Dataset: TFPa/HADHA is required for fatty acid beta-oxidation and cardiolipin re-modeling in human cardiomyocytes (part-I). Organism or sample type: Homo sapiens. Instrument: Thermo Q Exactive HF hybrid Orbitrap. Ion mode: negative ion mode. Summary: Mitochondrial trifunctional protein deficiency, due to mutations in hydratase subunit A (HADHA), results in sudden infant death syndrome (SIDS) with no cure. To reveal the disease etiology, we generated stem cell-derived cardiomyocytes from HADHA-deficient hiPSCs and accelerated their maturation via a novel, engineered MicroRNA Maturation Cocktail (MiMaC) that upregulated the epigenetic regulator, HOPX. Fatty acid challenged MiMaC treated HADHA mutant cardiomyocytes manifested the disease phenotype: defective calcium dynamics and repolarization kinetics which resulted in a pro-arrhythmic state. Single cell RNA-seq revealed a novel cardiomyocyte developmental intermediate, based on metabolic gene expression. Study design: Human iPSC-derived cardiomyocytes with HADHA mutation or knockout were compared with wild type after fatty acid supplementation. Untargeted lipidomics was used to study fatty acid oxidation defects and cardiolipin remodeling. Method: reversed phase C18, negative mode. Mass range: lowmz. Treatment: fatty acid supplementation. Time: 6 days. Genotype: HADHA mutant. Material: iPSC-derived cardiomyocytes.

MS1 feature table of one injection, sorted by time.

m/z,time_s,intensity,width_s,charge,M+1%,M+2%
636.5323,343,1.9e5,5,-,-,-
627.5323,343,1.8e5,2,-,-,-
441.3949,343,1.7e5,4,-,-,-
215.8992,343,1.5e5,7,-,-,-
145.6326,343,1.5e5,4,-,-,-
575.5025,343,1.5e5,3,-,-,-
199.1701,343,1.2e5,4,-,-,-
212.1284,344,7.0e5,1,-,-,-
814.5985,344,2.8e5,4,1,41,-
754.5398,344,2.1e5,3,1,52,-
856.6083,344,1.0e6,5,-,-,-
212.9263,344,2.1e5,4,-,-,-
211.2273,344,2.0e5,3,-,-,-
329.1911,344,1.9e5,9,-,-,-
828.6144,345,7.6e5,6,1,60,-
118.0035,345,1.8e5,10,-,-,-
304.2431,345,1.4e5,3,-,-,-
208.3508,345,1.7e5,13,-,-,-
420.3230,345,1.5e5,5,-,-,-
297.2435,345,1.3e5,2,-,-,-
212.1321,346,8.5e5,12,-,-,-
780.5667,346,1.3e5,2,-,-,-
288.0307,347,1.8e5,6,-,-,-
171.0665,347,1.4e5,5,-,-,-
127.0001,347,8.1e5,10,-,-,-
115.0290,347,1.4e5,2,-,-,-
212.0156,348,7.3e5,3,-,-,-
882.6245,348,2.3e5,4,-,-,-
215.8967,348,1.5e5,5,-,-,-
112.9844,348,1.5e5,6,-,-,-
896.6402,348,7.3e5,5,1,57,-
120.0555,348,4.0e5,28,-,-,-
345.1375,348,1.6e5,6,-,-,-
854.6292,349,5.2e5,4,1,58,-
651.5328,349,1.6e5,4,1,42,-
690.5361,349,1.3e5,4,-,-,-
840.6153,349,1.3e5,4,-,-,-
134.8935,349,3.4e5,8,-,-,-
792.5556,349,5.6e5,5,1,55,-
584.5262,349,5.5e5,3,1,34,-
782.5326,349,4.4e5,3,1,49,-
830.6287,349,4.2e5,4,1,53,-
635.5370,349,3.1e5,4,1,41,-
152.6354,349,2.9e5,3,-,-,-
149.1315,349,2.6e5,3,-,-,-
607.5427,349,1.7e5,5,-,-,-
152.6393,349,1.5e5,3,-,-,-
593.5272,349,1.4e5,3,-,-,-
149.1351,349,1.3e5,4,-,-,-
152.8864,349,1.3e5,3,-,-,-
574.4976,349,1.2e5,2,-,-,-
770.5623,350,5.3e5,7,1,27,-
139.0058,350,3.3e5,4,-,-,-
175.1322,350,3.2e5,5,-,-,-
800.4551,350,2.1e5,2,1,56,-
601.5168,350,1.8e5,4,-,-,-
175.1370,350,1.7e5,4,-,-,-
178.0613,350,1.7e5,5,-,-,-
114.9350,350,1.7e5,7,-,-,-
175.3833,350,1.4e5,4,-,-,-
211.2273,351,2.4e5,3,-,-,-
212.9268,351,2.3e5,4,-,-,-
214.0795,351,6.0e5,27,-,-,-
115.9195,351,4.5e5,10,-,-,-
187.6362,352,6.3e5,4,-,-,-
738.5460,352,4.7e5,6,-,-,-
187.6416,352,3.2e5,5,-,-,-
116.9273,352,2.9e5,8,-,-,-
187.8871,352,2.8e5,5,-,-,-
325.1843,352,2.7e5,5,-,-,-
311.1687,352,2.1e5,5,-,-,-
833.5524,352,2.0e5,5,-,-,-
813.5417,352,1.9e5,3,-,-,-
339.2000,352,1.7e5,4,-,-,-
750.9366,352,1.6e5,3,-,-,-
730.5402,352,1.9e5,4,-,-,-
750.9186,352,1.6e5,4,-,-,-
304.2434,352,1.5e5,7,-,-,-
156.9800,352,1.3e5,5,-,-,-
139.0058,353,3.4e5,4,-,-,-
101.9325,353,2.5e5,9,-,-,-
676.5292,353,2.1e5,3,-,-,-
750.1745,353,1.9e5,4,-,-,-
818.5332,353,1.4e5,6,-,-,-
212.0496,353,1.3e5,7,-,-,-
212.0194,353,8.8e5,10,-,-,-
394.2630,353,4.1e5,6,1,27,-
850.4702,353,3.7e5,4,1,57,12
832.5488,353,3.6e5,6,-,-,-
159.9746,353,3.3e5,7,-,-,-
739.5489,353,2.0e5,7,-,-,-
187.8923,353,1.5e5,4,-,-,-
1082.8195,353,1.5e5,4,1,67,-
155.0704,353,1.4e5,4,-,-,-
212.0155,354,7.1e5,4,-,-,-
136.8905,354,1.3e5,5,-,-,-
935.5969,354,1.2e5,4,1,47,-
212.1286,354,8.0e5,3,-,-,-
212.0966,354,1.7e5,9,-,-,-
779.5700,354,2.2e5,4,-,-,-
